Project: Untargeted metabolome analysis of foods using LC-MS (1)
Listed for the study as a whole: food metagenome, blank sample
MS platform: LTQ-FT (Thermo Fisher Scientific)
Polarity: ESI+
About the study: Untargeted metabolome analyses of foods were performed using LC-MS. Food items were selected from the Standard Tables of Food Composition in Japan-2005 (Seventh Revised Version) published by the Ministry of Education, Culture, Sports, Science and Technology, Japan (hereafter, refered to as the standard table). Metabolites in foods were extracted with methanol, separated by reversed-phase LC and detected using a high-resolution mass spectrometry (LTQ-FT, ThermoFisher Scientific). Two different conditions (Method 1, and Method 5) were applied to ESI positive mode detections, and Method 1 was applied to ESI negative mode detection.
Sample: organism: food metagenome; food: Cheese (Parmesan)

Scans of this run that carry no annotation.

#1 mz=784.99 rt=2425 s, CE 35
n	mass/charge	rel_int [%]
1	687.914	4
2	691.286	8
3	740.460	6
4	751.507	7
5	757.616	4
6	760.532	5
7	765.900	5
8	768.466	14
9	771.037	100
10	774.054	15

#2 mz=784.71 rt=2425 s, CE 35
n	mass/charge	rel_int [%]
1	691.199	10
2	740.506	4
3	751.409	6
4	752.566	4
5	757.673	7
6	760.145	5
7	768.400	14
8	770.951	100
9	772.094	4
10	773.973	16

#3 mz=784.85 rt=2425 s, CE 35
n	mass/charge	rel_int [%]
1	691.102	8
2	720.857	4
3	740.225	5
4	751.572	5
5	757.588	5
6	760.218	7
7	768.501	16
8	770.963	100
9	771.855	4
10	774.050	19

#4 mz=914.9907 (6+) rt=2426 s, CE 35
n	mass/charge	rel_int [%]
1	751.486	7
2	833.274	8
3	896.164	15
4	899.296	100
5	928.619	21
6	948.197	21
7	1003.276	9
8	1110.501	8
9	1975.839	9
10	1981.899	31

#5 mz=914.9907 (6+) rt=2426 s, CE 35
n	mass/charge	rel_int [%]
1	896.155	10
2	899.242	100
3	928.641	19
4	948.452	24
5	1025.473	7
6	1110.523	11
7	1946.300	8
8	1968.964	8
9	1978.955	10
10	1991.639	18

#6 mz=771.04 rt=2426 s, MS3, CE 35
n	mass/charge	rel_int [%]
1	681.998	47
2	687.433	43
3	690.852	94
4	691.601	92
5	692.525	44
6	734.338	44
7	755.035	31
8	757.593	52
9	760.318	100
10	762.185	32

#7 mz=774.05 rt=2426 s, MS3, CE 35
n	mass/charge	rel_int [%]
1	564.352	25
2	615.577	26
3	627.501	43
4	690.997	51
5	691.664	33
6	730.184	41
7	735.122	52
8	740.274	28
9	741.213	21
10	757.587	100

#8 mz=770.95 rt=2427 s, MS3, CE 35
n	mass/charge	rel_int [%]
1	585.685	23
2	688.183	35
3	691.113	100
4	692.111	18
5	725.064	20
6	740.542	17
7	751.490	35
8	754.319	17
9	757.711	38
10	760.271	41

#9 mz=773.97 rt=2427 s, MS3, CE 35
n	mass/charge	rel_int [%]
1	415.103	10
2	561.939	16
3	626.855	9
4	658.668	20
5	676.024	11
6	690.802	8
7	738.329	7
8	748.241	10
9	757.776	100
10	762.517	23

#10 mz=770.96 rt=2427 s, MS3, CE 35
n	mass/charge	rel_int [%]
1	425.839	20
2	645.708	26
3	682.546	22
4	687.546	56
5	691.299	100
6	731.210	28
7	737.373	19
8	747.425	22
9	751.470	57
10	757.518	71

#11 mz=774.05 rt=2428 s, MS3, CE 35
n	mass/charge	rel_int [%]
1	506.505	13
2	632.363	14
3	645.669	15
4	676.891	18
5	681.967	14
6	691.260	14
7	747.996	19
8	753.304	19
9	757.489	100
10	761.851	67

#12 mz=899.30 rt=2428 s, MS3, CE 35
n	mass/charge	rel_int [%]
1	687.636	78
2	688.567	29
3	691.148	43
4	720.911	30
5	751.642	100
6	828.897	48
7	833.141	47
8	854.808	30
9	870.210	27
10	876.791	35

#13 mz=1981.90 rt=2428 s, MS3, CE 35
n	mass/charge	rel_int [%]
1	1890.103	13
2	1919.820	24
3	1921.870	17
4	1935.187	13
5	1944.510	100
6	1965.182	50
7	1971.200	46
8	1975.151	96
9	1976.254	22
10	1977.595	17

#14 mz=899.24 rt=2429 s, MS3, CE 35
n	mass/charge	rel_int [%]
1	687.960	100
2	690.985	27
3	691.604	31
4	751.472	71
5	797.266	36
6	802.383	31
7	828.888	27
8	833.248	81
9	834.063	38
10	842.566	32

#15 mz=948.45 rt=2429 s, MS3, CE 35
n	mass/charge	rel_int [%]
1	688.272	7
2	730.047	6
3	740.596	5
4	846.955	6
5	854.459	9
6	859.929	26
7	860.766	12
8	902.877	8
9	925.332	16
10	928.657	100

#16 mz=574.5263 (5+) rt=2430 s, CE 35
n	mass/charge	rel_int [%]
1	595.848	59
2	625.372	42
3	638.234	41
4	651.315	40
5	660.408	50
6	681.823	44
7	686.396	62
8	719.695	100
9	776.362	39
10	1975.146	38

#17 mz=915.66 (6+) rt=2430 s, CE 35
n	mass/charge	rel_int [%]
1	751.410	7
2	833.416	6
3	896.309	15
4	899.304	100
5	928.809	17
6	948.363	19
7	1028.674	6
8	1110.289	7
9	1961.943	17
10	1998.786	13

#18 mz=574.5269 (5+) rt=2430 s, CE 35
n	mass/charge	rel_int [%]
1	595.838	38
2	620.773	31
3	625.399	36
4	638.178	34
5	651.308	35
6	660.238	36
7	681.764	32
8	686.396	67
9	719.699	100
10	776.162	34

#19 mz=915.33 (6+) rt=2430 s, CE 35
n	mass/charge	rel_int [%]
1	896.162	12
2	899.184	100
3	928.601	23
4	948.239	19
5	1951.291	16
6	1952.834	9
7	1982.978	15
8	1993.249	20
9	1996.629	6
10	1999.183	11

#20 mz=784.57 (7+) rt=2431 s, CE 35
n	mass/charge	rel_int [%]
1	768.322	14
2	770.921	100
3	774.153	19
4	908.748	27
5	928.315	21
6	1926.834	24
7	1956.301	41
8	1974.754	12
9	1988.519	19
10	1990.561	31

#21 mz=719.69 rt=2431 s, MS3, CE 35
n	mass/charge	rel_int [%]
1	472.351	20
2	603.480	30
3	612.327	34
4	654.622	25
5	661.190	44
6	670.108	92
7	697.245	21
8	701.706	34
9	705.784	100
10	710.763	63

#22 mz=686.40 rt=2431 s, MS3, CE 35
n	mass/charge	rel_int [%]
1	454.843	29
2	522.667	35
3	532.477	29
4	551.504	33
5	600.834	31
6	625.167	100
7	636.717	56
8	641.233	58
9	668.994	30
10	677.064	99

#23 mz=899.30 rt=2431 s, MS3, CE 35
n	mass/charge	rel_int [%]
1	682.565	24
2	687.674	100
3	691.406	29
4	740.622	28
5	751.408	56
6	752.604	28
7	797.626	37
8	833.327	69
9	852.822	30
10	854.386	33

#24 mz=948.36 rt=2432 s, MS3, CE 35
n	mass/charge	rel_int [%]
1	708.884	15
2	827.257	23
3	860.088	42
4	860.807	12
5	861.534	19
6	863.154	15
7	925.207	23
8	925.897	11
9	928.339	74
10	929.005	100

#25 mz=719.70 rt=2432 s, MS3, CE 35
n	mass/charge	rel_int [%]
1	577.482	16
2	652.268	25
3	660.926	19
4	670.303	100
5	688.456	15
6	697.323	14
7	701.589	17
8	705.746	86
9	710.505	37
10	711.174	14

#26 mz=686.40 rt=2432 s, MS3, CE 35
n	mass/charge	rel_int [%]
1	323.156	17
2	454.429	11
3	595.946	18
4	600.372	48
5	625.299	43
6	625.958	15
7	641.051	97
8	660.877	19
9	677.081	100
10	678.055	15

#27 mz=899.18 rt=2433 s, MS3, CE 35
n	mass/charge	rel_int [%]
1	681.976	41
2	687.665	79
3	751.615	86
4	828.598	56
5	833.204	100
6	849.813	42
7	853.715	32
8	859.127	30
9	860.305	32
10	860.925	47

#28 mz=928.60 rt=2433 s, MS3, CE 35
n	mass/charge	rel_int [%]
1	682.721	11
2	691.380	31
3	720.375	15
4	762.369	11
5	815.397	11
6	854.008	26
7	860.116	100
8	861.561	15
9	899.449	15
10	917.904	20

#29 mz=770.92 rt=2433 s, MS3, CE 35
n	mass/charge	rel_int [%]
1	376.364	41
2	461.345	25
3	687.801	62
4	691.082	100
5	696.583	24
6	751.447	42
7	752.684	42
8	754.792	36
9	757.607	77
10	760.160	46

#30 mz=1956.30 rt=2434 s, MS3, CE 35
n	mass/charge	rel_int [%]
1	1817.894	33
2	1834.940	28
3	1904.286	57
4	1913.988	31
5	1932.004	75
6	1937.976	52
7	1945.110	34
8	1948.544	100
9	1949.887	71
10	1952.867	40

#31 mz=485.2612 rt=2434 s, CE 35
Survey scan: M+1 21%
n	mass/charge	rel_int [%]
1	197.086	12
2	243.150	100
3	308.900	2
4	420.362	1
5	475.366	1

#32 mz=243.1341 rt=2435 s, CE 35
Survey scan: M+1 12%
n	mass/charge	rel_int [%]
1	132.061	11
2	197.084	100
3	225.096	71

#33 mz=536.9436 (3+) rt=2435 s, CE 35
n	mass/charge	rel_int [%]
1	263.171	9
2	389.242	1
3	482.055	2
4	609.592	6
5	633.451	5
6	664.919	2
7	674.016	100
8	675.204	1
9	714.562	3
10	958.637	2

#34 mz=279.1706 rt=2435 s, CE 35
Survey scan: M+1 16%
n	mass/charge	rel_int [%]
1	119.922	100
2	132.066	4
3	233.199	32
4	244.110	1
5	261.042	18
6	262.183	3

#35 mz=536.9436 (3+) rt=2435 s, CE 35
n	mass/charge	rel_int [%]
1	263.187	11
2	482.136	2
3	489.068	1
4	609.665	7
5	633.446	3
6	665.244	1
7	674.147	100
8	675.171	3
9	714.450	2

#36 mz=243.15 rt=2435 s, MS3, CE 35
n	mass/charge	rel_int [%]
1	85.777	1
2	128.992	2
3	132.077	14
4	141.111	2
5	197.055	100
6	225.072	64

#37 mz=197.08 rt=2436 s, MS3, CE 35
n	mass/charge	rel_int [%]
1	83.910	3
2	86.031	14
3	112.862	20
4	128.969	70
5	140.907	100
6	152.046	4
7	154.975	1
8	169.112	1

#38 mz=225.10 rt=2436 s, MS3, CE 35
n	mass/charge	rel_int [%]
1	129.050	2
2	140.974	1
3	197.046	100
4	207.053	2

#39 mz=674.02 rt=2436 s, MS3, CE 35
n	mass/charge	rel_int [%]
1	389.374	11
2	551.930	35
3	592.520	14
4	609.436	9
5	615.342	12
6	627.090	12
7	633.381	100
8	651.129	15
9	659.970	32
10	665.112	56

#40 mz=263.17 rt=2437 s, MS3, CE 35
n	mass/charge	rel_int [%]
1	166.149	100
2	201.345	20
3	217.012	28

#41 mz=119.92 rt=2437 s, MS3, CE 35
n	mass/charge	rel_int [%]
1	92.947	60
2	103.069	100

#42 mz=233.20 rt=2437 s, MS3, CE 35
n	mass/charge	rel_int [%]
1	86.062	19
2	119.958	100
3	188.015	5
4	205.038	4

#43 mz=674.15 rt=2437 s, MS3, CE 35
n	mass/charge	rel_int [%]
1	371.288	11
2	389.375	18
3	551.786	23
4	617.376	17
5	633.392	100
6	634.454	20
7	636.217	10
8	660.090	50
9	664.922	36
10	665.551	14

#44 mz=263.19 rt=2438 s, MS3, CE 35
n	mass/charge	rel_int [%]
1	119.921	25
2	166.014	63
3	217.174	100
4	244.921	6

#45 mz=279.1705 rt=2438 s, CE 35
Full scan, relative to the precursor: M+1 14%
n	mass/charge	rel_int [%]
1	119.966	100
2	132.055	5
3	233.098	32
4	261.084	13
5	262.147	4

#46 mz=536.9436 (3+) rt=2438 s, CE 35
n	mass/charge	rel_int [%]
1	263.153	9
2	389.276	1
3	429.936	1
4	482.021	2
5	609.422	7
6	633.464	2
7	665.191	1
8	674.049	100
9	714.520	2
10	958.590	2

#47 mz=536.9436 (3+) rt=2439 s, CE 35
n	mass/charge	rel_int [%]
1	263.118	11
2	264.211	1
3	482.090	3
4	489.067	1
5	609.701	7
6	633.415	2
7	674.122	100
8	674.998	4
9	714.542	2

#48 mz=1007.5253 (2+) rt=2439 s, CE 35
n	mass/charge	rel_int [%]
1	1875.995	23
2	1933.424	12
3	1941.175	29
4	1977.994	18
5	1990.017	19
6	1991.465	22
7	1996.054	29
8	1997.009	100
9	1997.753	13
10	1998.404	98

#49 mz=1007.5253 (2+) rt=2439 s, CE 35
n	mass/charge	rel_int [%]
1	1893.015	31
2	1911.963	22
3	1915.107	52
4	1925.311	30
5	1950.286	31
6	1958.710	26
7	1969.455	59
8	1977.416	40
9	1989.515	100
10	1992.728	93

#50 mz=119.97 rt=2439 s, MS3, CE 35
n	mass/charge	rel_int [%]
1	91.067	19
2	92.975	100
3	102.804	71

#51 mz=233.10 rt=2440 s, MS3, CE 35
n	mass/charge	rel_int [%]
1	86.010	18
2	119.946	100
3	188.021	2
4	204.575	2
5	216.323	1

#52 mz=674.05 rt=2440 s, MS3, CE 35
n	mass/charge	rel_int [%]
1	389.269	21
2	551.727	13
3	585.468	13
4	616.840	14
5	625.590	17
6	633.443	100
7	635.940	13
8	656.103	13
9	660.033	44
10	664.961	61

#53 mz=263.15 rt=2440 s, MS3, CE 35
n	mass/charge	rel_int [%]
1	120.016	10
2	166.001	68
3	217.301	43
4	245.141	100

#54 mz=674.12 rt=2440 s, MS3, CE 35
n	mass/charge	rel_int [%]
1	389.268	23
2	551.715	18
3	615.467	17
4	617.457	17
5	633.422	100
6	634.473	20
7	659.958	41
8	660.562	23
9	664.917	36
10	665.521	32

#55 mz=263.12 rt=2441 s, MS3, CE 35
n	mass/charge	rel_int [%]
1	165.963	100
2	217.168	55
3	234.717	4

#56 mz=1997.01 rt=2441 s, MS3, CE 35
n	mass/charge	rel_int [%]
1	1900.180	24
2	1907.340	12
3	1934.597	47
4	1940.537	10
5	1951.603	100
6	1968.221	66
7	1971.353	47
8	1974.636	10
9	1978.133	18
10	1992.026	21

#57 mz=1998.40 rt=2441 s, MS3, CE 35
n	mass/charge	rel_int [%]
1	1854.847	13
2	1914.172	15
3	1914.950	20
4	1951.203	47
5	1961.197	25
6	1963.226	10
7	1967.843	100
8	1983.754	14
9	1993.404	30
10	1996.890	11

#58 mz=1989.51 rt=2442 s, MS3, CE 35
n	mass/charge	rel_int [%]
1	1750.868	30
2	1894.919	31
3	1899.451	20
4	1907.557	18
5	1948.731	21
6	1962.028	17
7	1967.422	100
8	1974.683	39
9	1975.300	19
10	1980.057	27

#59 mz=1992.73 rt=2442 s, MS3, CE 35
n	mass/charge	rel_int [%]
1	1899.223	31
2	1918.197	83
3	1926.245	50
4	1930.631	100
5	1954.048	40
6	1969.910	32
7	1970.788	76
8	1972.609	38
9	1983.535	85
10	1984.831	39

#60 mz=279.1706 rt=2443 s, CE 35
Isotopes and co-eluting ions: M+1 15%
n	mass/charge	rel_int [%]
1	85.984	2
2	119.953	100
3	132.045	5
4	165.990	7
5	233.081	28
6	261.063	16
7	262.137	3

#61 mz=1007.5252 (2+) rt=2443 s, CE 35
n	mass/charge	rel_int [%]
1	1889.850	28
2	1911.273	100
3	1931.927	16
4	1961.517	35
5	1964.260	17
6	1969.567	31
7	1974.377	18
8	1987.621	17
9	1988.661	25
10	1997.915	35

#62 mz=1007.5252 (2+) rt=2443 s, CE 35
n	mass/charge	rel_int [%]
1	1887.580	41
2	1946.272	65
3	1947.997	65
4	1955.532	51
5	1973.420	77
6	1986.177	83
7	1989.804	100
8	1994.451	39
9	1997.661	38
10	1999.864	32

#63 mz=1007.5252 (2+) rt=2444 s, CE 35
n	mass/charge	rel_int [%]
1	966.747	24
2	1802.609	26
3	1910.034	74
4	1929.385	36
5	1931.275	51
6	1964.682	25
7	1987.683	100
8	1992.729	24
9	1997.084	31
10	1998.485	32

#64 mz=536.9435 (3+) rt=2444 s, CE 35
n	mass/charge	rel_int [%]
1	263.144	11
2	482.159	1
3	609.370	5
4	610.036	2
5	633.378	3
6	665.171	1
7	674.042	100
8	675.111	1
9	714.538	2
10	958.587	2

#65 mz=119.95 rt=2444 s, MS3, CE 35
n	mass/charge	rel_int [%]
1	92.943	91
2	102.981	100

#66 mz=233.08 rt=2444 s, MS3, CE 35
n	mass/charge	rel_int [%]
1	85.961	19
2	120.016	100
3	188.072	12

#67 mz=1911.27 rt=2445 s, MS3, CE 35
n	mass/charge	rel_int [%]
1	1745.333	19
2	1811.193	21
3	1842.509	40
4	1844.105	16
5	1858.177	32
6	1861.938	100
7	1877.031	15
8	1889.172	21
9	1897.570	13
10	1904.025	26

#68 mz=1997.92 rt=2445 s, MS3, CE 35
n	mass/charge	rel_int [%]
1	1933.685	84
2	1935.031	70
3	1946.762	70
4	1953.182	100
5	1965.891	62
6	1975.768	50
7	1977.599	53
8	1980.066	90
9	1981.952	45
10	1988.114	77

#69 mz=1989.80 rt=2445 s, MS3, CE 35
n	mass/charge	rel_int [%]
1	1815.775	45
2	1848.517	49
3	1930.115	100
4	1936.990	39
5	1937.627	62
6	1950.391	49
7	1956.538	49
8	1980.169	58
9	1981.218	49
10	1983.978	44

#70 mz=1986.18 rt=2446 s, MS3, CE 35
n	mass/charge	rel_int [%]
1	1891.844	14
2	1928.960	15
3	1942.450	29
4	1955.881	16
5	1959.903	22
6	1970.169	100
7	1972.982	28
8	1978.835	37
9	1980.070	16
10	1984.098	25

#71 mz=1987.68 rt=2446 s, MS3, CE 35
n	mass/charge	rel_int [%]
1	1916.162	14
2	1920.748	100
3	1933.440	11
4	1951.448	9
5	1962.432	11
6	1964.552	12
7	1969.141	23
8	1977.068	16
9	1978.082	15
10	1982.741	34

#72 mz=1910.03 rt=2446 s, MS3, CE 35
n	mass/charge	rel_int [%]
1	1806.299	31
2	1844.096	13
3	1853.737	62
4	1860.239	20
5	1869.885	13
6	1885.290	40
7	1890.446	100
8	1900.850	14
9	1905.443	12
10	1907.556	44

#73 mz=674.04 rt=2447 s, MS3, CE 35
n	mass/charge	rel_int [%]
1	389.180	18
2	551.881	28
3	599.521	20
4	615.403	18
5	617.577	21
6	633.536	100
7	650.862	16
8	656.120	15
9	660.087	24
10	664.965	39

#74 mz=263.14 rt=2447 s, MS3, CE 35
n	mass/charge	rel_int [%]
1	165.911	100
2	217.146	69

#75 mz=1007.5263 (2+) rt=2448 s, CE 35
n	mass/charge	rel_int [%]
1	1801.719	33
2	1844.072	24
3	1962.274	44
4	1964.685	26
5	1969.129	33
6	1970.328	17
7	1985.479	100
8	1986.887	78
9	1997.107	31
10	1998.870	44

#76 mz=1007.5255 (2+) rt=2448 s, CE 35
n	mass/charge	rel_int [%]
1	1861.855	51
2	1920.442	71
3	1953.312	88
4	1965.945	35
5	1972.659	61
6	1975.334	47
7	1977.524	86
8	1978.724	100
9	1990.429	40
10	1997.383	62

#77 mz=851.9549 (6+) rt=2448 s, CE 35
n	mass/charge	rel_int [%]
1	687.679	5
2	830.354	6
3	833.175	30
4	836.142	100
5	908.582	10
6	928.595	6
7	977.598	13
8	984.385	8
9	997.096	13
10	1911.767	7

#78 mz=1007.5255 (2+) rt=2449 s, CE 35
n	mass/charge	rel_int [%]
1	810.719	37
2	1041.948	66
3	1138.427	38
4	1896.180	61
5	1930.834	43
6	1935.800	35
7	1950.081	100
8	1986.236	34
9	1988.231	59
10	1995.865	71

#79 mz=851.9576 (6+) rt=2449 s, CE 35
n	mass/charge	rel_int [%]
1	833.412	25
2	836.164	100
3	908.509	10
4	928.581	8
5	948.312	5
6	951.615	4
7	977.484	12
8	978.581	4
9	984.442	6
10	997.034	8

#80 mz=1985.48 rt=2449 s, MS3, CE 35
n	mass/charge	rel_int [%]
1	1811.269	100
2	1940.077	63
3	1943.496	62
4	1956.392	72
5	1960.244	82
6	1961.544	68
7	1970.369	54
8	1976.400	64
9	1980.244	53
10	1981.440	58

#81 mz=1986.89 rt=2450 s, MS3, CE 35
n	mass/charge	rel_int [%]
1	1847.541	27
2	1864.583	47
3	1901.806	59
4	1922.301	54
5	1924.570	32
6	1941.260	26
7	1973.820	79
8	1975.676	38
9	1980.281	100
10	1982.607	28

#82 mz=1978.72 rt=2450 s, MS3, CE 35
n	mass/charge	rel_int [%]
1	1902.771	22
2	1942.344	36
3	1949.250	75
4	1950.909	37
5	1954.515	47
6	1960.808	100
7	1961.484	27
8	1964.478	97
9	1967.172	29
10	1972.677	23

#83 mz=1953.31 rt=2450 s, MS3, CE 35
n	mass/charge	rel_int [%]
1	1855.069	7
2	1858.952	12
3	1874.996	18
4	1887.188	9
5	1916.334	45
6	1935.472	100
7	1942.332	7
8	1943.338	8
9	1945.751	36
10	1947.262	8

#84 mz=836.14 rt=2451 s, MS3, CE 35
n	mass/charge	rel_int [%]
1	641.460	29
2	676.135	28
3	687.743	100
4	691.509	62
5	713.582	25
6	734.520	31
7	738.447	25
8	740.481	29
9	741.486	30
10	823.468	73

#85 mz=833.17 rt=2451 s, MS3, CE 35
n	mass/charge	rel_int [%]
1	675.820	37
2	682.623	100
3	688.242	53
4	734.842	39
5	738.637	36
6	758.451	48
7	779.643	31
8	814.466	49
9	815.594	31
10	823.332	64

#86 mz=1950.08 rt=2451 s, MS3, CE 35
n	mass/charge	rel_int [%]
1	1905.225	9
2	1915.189	8
3	1918.156	61
4	1920.504	11
5	1921.490	94
6	1925.312	53
7	1926.439	100
8	1927.308	33
9	1937.525	11
10	1940.634	21

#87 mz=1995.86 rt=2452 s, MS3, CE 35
n	mass/charge	rel_int [%]
1	1893.159	72
2	1905.933	51
3	1931.815	42
4	1935.690	51
5	1950.383	46
6	1951.978	96
7	1956.759	45
8	1982.096	42
9	1987.261	100
10	1993.353	43

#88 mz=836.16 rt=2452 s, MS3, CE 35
n	mass/charge	rel_int [%]
1	687.771	100
2	691.138	48
3	734.495	35
4	790.923	30
5	793.314	21
6	794.973	25
7	798.566	26
8	808.641	21
9	815.120	29
10	823.075	34

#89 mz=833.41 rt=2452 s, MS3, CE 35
n	mass/charge	rel_int [%]
1	682.160	100
2	683.038	42
3	738.810	39
4	740.587	37
5	773.781	58
6	790.283	49
7	797.224	25
8	815.634	76
9	816.483	38
10	821.764	67

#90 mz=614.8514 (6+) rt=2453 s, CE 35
n	mass/charge	rel_int [%]
1	590.496	31
2	593.395	56
3	705.570	35
4	709.946	82
5	712.007	100
6	734.529	31
7	1857.536	25
8	1950.559	25
9	1958.172	32
10	1997.668	37

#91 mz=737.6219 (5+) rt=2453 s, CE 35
n	mass/charge	rel_int [%]
1	701.712	54
2	710.170	49
3	711.950	47
4	751.460	41
5	833.218	37
6	855.677	35
7	946.088	100
8	1972.429	53
9	1990.412	59
10	1997.215	30

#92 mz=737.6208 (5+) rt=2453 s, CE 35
n	mass/charge	rel_int [%]
1	702.126	51
2	709.906	88
3	711.963	50
4	855.013	49
5	946.209	100
6	1030.401	41
7	1982.887	51
8	1989.304	72
9	1997.864	72
10	1998.917	70

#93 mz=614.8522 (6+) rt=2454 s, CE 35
n	mass/charge	rel_int [%]
1	588.704	25
2	590.534	46
3	593.469	63
4	705.538	46
5	709.761	100
6	710.684	25
7	711.920	76
8	1889.379	29
9	1901.240	32
10	1983.273	30

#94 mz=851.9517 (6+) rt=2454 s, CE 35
n	mass/charge	rel_int [%]
1	830.229	5
2	833.233	22
3	836.157	100
4	908.798	7
5	928.476	9
6	977.538	14
7	984.128	5
8	997.144	12
9	1926.753	12
10	1995.344	11

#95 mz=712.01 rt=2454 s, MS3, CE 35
n	mass/charge	rel_int [%]
1	310.358	12
2	376.181	32
3	499.581	19
4	672.749	22
5	677.170	78
6	682.143	20
7	689.283	18
8	697.656	30
9	701.642	100
10	702.354	14

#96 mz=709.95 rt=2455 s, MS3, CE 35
n	mass/charge	rel_int [%]
1	429.938	19
2	527.079	21
3	586.286	26
4	649.731	35
5	668.426	39
6	672.869	85
7	676.977	100
8	681.822	81
9	685.923	32
10	693.654	58

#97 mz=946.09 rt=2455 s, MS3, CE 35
n	mass/charge	rel_int [%]
1	357.207	16
2	767.448	18
3	827.252	32
4	828.056	14
5	891.389	15
6	902.433	100
7	908.514	63
8	916.608	40
9	930.434	25
10	933.833	22

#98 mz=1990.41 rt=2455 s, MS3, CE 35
n	mass/charge	rel_int [%]
1	1885.975	17
2	1910.417	19
3	1925.360	31
4	1936.427	53
5	1940.899	18
6	1954.716	17
7	1959.057	28
8	1966.159	100
9	1976.194	47
10	1982.904	25

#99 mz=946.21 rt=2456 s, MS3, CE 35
n	mass/charge	rel_int [%]
1	357.369	30
2	792.843	33
3	821.065	36
4	821.696	46
5	831.797	20
6	898.097	17
7	902.403	100
8	908.066	18
9	908.722	47
10	934.516	85

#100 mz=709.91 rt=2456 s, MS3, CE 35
n	mass/charge	rel_int [%]
1	357.458	12
2	396.421	20
3	469.820	29
4	558.773	14
5	660.962	9
6	672.798	48
7	676.925	37
8	681.793	44
9	685.506	9
10	697.041	100
